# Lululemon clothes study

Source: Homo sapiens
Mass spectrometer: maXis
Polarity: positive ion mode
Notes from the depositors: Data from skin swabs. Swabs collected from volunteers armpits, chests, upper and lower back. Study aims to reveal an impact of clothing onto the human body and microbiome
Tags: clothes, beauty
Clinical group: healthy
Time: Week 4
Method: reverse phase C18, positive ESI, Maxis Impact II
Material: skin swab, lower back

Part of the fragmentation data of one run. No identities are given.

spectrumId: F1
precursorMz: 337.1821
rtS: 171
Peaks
- 328.708;655
- 321.169;673
- 264.093;673
- 219.071;691
- 199.148;818
- 194.125;745
- 182.115;1000
- 181.051;600
- 179.111;600
- 177.062;600

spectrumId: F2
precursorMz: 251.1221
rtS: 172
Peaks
- 211.142;972
- 198.933;1000
- 166.125;1000
- 155.108;889
- 145.103;861
- 142.098;834
- 133.099;889
- 116.991;834
- 107.080;917
- 99.043;945

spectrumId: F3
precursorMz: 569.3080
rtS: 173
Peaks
- 569.315;1000
- 353.193;80
- 329.174;71
- 323.149;110
- 309.147;69
- 307.154;96
- 278.133;96
- 249.114;169
- 241.104;124
- 181.048;105

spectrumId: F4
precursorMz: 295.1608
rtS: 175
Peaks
- 295.164;1000
- 286.141;183
- 260.102;183
- 249.083;189
- 202.077;200
- 181.049;292
- 180.032;183
- 168.038;234
- 139.047;183
- 125.085;177

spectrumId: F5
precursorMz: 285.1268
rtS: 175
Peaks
- 266.145;1000
- 253.128;660
- 249.141;1000
- 203.114;680
- 191.030;860
- 185.116;680
- 148.085;640
- 143.078;900
- 135.117;660
- 123.083;700

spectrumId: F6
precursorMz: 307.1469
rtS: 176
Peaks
- 305.132;460
- 277.194;483
- 249.110;575
- 246.100;448
- 237.026;517
- 228.997;586
- 181.052;1000
- 133.092;437
- 127.078;425
- 127.035;483

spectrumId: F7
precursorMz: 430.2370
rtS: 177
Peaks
- 393.103;128
- 367.113;125
- 300.092;128
- 298.208;156
- 276.101;121
- 217.125;143
- 216.123;1000
- 159.035;125
- 123.117;249
- 115.039;168

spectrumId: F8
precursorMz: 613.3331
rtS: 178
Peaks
- 613.342;1000
- 543.273;135
- 369.223;237
- 368.227;161
- 367.213;146
- 367.170;155
- 309.144;140
- 286.165;129
- 267.154;363
- 181.042;137

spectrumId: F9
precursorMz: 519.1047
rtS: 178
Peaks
- 517.087;233
- 440.110;222
- 423.160;222
- 309.146;420
- 268.151;267
- 267.156;1000
- 260.089;222
- 257.121;233
- 178.062;273
- 129.103;358

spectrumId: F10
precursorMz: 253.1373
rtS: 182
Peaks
- 253.141;1000
- 235.161;69
- 235.131;86
- 221.074;67
- 208.105;71
- 207.099;102
- 178.091;54
- 171.105;63
- 150.052;56
- 141.089;56

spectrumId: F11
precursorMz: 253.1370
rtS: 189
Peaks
- 244.110;550
- 241.015;583
- 237.150;483
- 237.112;1000
- 235.094;467
- 234.081;550
- 219.106;566
- 177.111;633
- 167.107;617
- 160.069;500

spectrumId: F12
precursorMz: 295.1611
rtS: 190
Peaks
- 295.165;1000
- 279.145;116
- 278.157;134
- 277.153;483
- 277.111;113
- 259.168;136
- 222.035;113
- 221.200;108
- 136.047;105
- 121.041;242
